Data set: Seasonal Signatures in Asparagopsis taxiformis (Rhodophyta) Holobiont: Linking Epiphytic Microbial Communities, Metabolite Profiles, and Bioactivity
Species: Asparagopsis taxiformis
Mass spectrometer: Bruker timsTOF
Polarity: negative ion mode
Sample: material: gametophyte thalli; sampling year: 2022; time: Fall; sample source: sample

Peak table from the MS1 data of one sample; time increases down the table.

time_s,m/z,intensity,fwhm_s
260,536.586,1.8e3,7
260,452.663,1.7e3,10
260,201.026,1.4e3,15
261,532.589,3.1e3,13
271,398.810,1.3e3,20
274,280.778,3.5e3,16
274,286.771,2.5e3,17
279,278.830,1.7e3,27
283,162.960,1.4e3,10
284,188.906,1.2e3,18
286,280.828,3.5e3,27
286,546.688,1.9e3,32
286,440.663,1.5e3,8
287,282.827,1.8e3,30
289,418.662,1.8e3,14
290,140.979,1.6e3,54
290,346.736,1.3e3,5
291,284.735,1.5e3,9
293,114.896,3.0e3,18
293,209.155,2.0e3,9
293,420.660,1.4e3,12
295,116.893,3.5e3,20
295,182.989,1.6e3,23
297,288.738,1.7e3,19
298,548.687,2.3e3,36
298,298.821,2.0e3,9
299,284.739,1.7e3,9
300,169.124,1.8e3,8
303,430.820,1.8e3,9
304,428.821,3.1e3,8
304,550.685,1.6e3,32
305,376.834,2.5e3,9
305,372.838,2.3e3,9
305,470.773,2.3e3,5
305,288.790,1.6e3,42
305,184.884,1.3e3,22
307,476.766,1.8e3,6
307,209.155,1.7e3,8
308,346.779,2.4e3,63
309,240.079,2.5e3,28
309,299.045,1.5e3,19
311,344.781,2.2e3,71
312,313.039,3.1e3,5
312,422.673,1.4e3,26
313,284.735,2.6e3,23
313,306.762,1.4e3,23
313,222.818,1.3e3,9
315,286.734,2.8e3,10
315,369.681,2.3e3,36
315,436.690,1.5e3,24
315,241.076,1.3e3,20
315,394.754,1.2e3,12
316,430.696,2.7e3,36
316,328.783,2.0e3,48
317,308.760,3.4e3,33
317,392.683,2.5e3,43
317,604.512,2.1e3,28
317,618.527,1.6e3,21
317,348.736,1.6e3,9
317,470.610,1.6e3,15
318,500.581,3.7e3,9
318,506.575,3.3e3,8
318,388.686,2.3e3,35
318,261.060,1.9e3,31
320,310.758,3.5e3,36
320,602.514,3.0e3,24
320,764.364,1.8e3,21
320,472.608,1.6e3,15
320,274.822,1.4e3,33
321,766.362,1.3e3,10
322,550.566,2.4e3,12
322,620.525,2.1e3,26
322,600.516,2.0e3,27
322,552.564,1.6e3,6
322,548.568,1.6e3,7
323,512.685,2.5e3,10
323,221.068,2.0e3,28
323,514.684,1.7e3,8
323,622.523,1.6e3,17
323,414.683,1.4e3,19
323,450.706,1.2e3,14
324,498.126,2.3e3,6
326,500.124,2.2e3,7
326,500.685,1.7e3,5
326,276.819,1.7e3,38
328,434.692,3.0e3,40
329,373.103,2.9e3,5
329,220.147,2.8e3,5
329,397.082,2.8e3,5
329,762.366,1.4e3,21
331,164.072,2.1e3,5
331,144.965,1.5e3,88
331,138.876,1.3e3,9
332,312.824,1.2e3,23
333,380.715,3.6e3,11
333,309.172,1.9e3,9
337,376.710,1.7e3,51
338,374.711,2.5e3,82
340,330.841,2.5e3,160
341,172.911,1.4e3,6
343,248.756,1.6e3,10
344,540.680,2.2e3,6
344,538.682,2.0e3,4
345,290.848,2.4e3,136
346,556.657,1.5e3,4
347,436.805,1.9e3,23
347,270.943,1.2e3,8
348,438.803,1.7e3,25
350,256.828,1.5e3,10
351,498.687,1.8e3,4
351,166.958,1.5e3,53
353,328.880,2.1e3,62
355,244.829,1.7e3,16
356,546.827,1.4e3,11
356,456.835,1.2e3,15
358,444.841,2.9e3,6
358,448.837,2.7e3,4
359,270.943,1.5e3,15
359,312.823,1.2e3,9
360,626.022,3.7e3,7
360,518.093,3.7e3,6
360,624.024,3.3e3,8
360,442.679,2.0e3,5
361,335.223,2.6e3,12
362,280.829,1.7e3,8
363,518.656,3.4e3,6
364,239.129,2.3e3,4
365,400.980,1.8e3,5
366,209.155,2.1e3,7
369,292.846,2.5e3,102
369,812.866,1.7e3,6
369,814.864,1.6e3,6
370,438.803,1.8e3,27
370,436.805,1.7e3,33
370,754.922,1.3e3,5
372,654.509,3.4e3,5
372,332.839,2.3e3,178
372,450.684,2.2e3,4
373,226.874,2.2e3,204
373,328.783,1.4e3,4
374,398.811,2.6e3,81
377,324.909,3.7e3,14
377,328.904,3.2e3,15
377,352.214,3.1e3,4
378,140.978,3.0e3,55
378,100.986,2.4e3,148
378,350.871,2.3e3,53
378,144.965,1.4e3,30
378,254.749,1.0e3,8
380,239.060,2.9e3,5
380,506.833,2.4e3,52
380,136.878,1.4e3,10
381,394.852,2.2e3,54
381,416.842,2.1e3,53
381,241.218,1.9e3,20
381,164.899,1.8e3,125
381,248.756,1.5e3,12
381,144.975,1.4e3,5
382,440.861,3.5e3,19
382,204.914,3.3e3,51
382,310.878,2.3e3,17
382,244.906,2.2e3,54
382,434.846,1.6e3,9
382,546.826,1.5e3,15
382,376.906,1.4e3,6
382,165.895,1.4e3,9
384,456.835,1.6e3,10
384,204.971,1.5e3,11
385,278.830,3.0e3,8
385,282.826,2.8e3,7
385,162.901,1.8e3,155
386,440.662,2.5e3,5
388,398.811,2.6e3,81
388,596.747,2.4e3,15
388,163.897,1.4e3,15
390,644.734,2.3e3,5
390,166.898,1.5e3,4
391,402.760,3.1e3,5
391,642.735,2.7e3,5
391,224.876,2.3e3,198
391,400.763,1.9e3,5
392,120.910,3.5e3,159
392,206.831,3.1e3,59
392,328.783,2.1e3,6
392,394.755,1.7e3,6
392,354.902,1.2e3,7
394,142.918,3.4e3,10
394,118.912,3.4e3,205
394,140.919,2.8e3,15
394,248.757,2.1e3,6
394,254.750,1.5e3,10
395,103.004,1.9e3,9
395,290.767,1.5e3,28
397,230.831,2.2e3,7
397,814.881,2.0e3,8
397,816.881,1.9e3,7
399,294.763,3.6e3,40
399,274.822,3.2e3,7
399,226.834,2.3e3,9
399,244.828,1.5e3,7
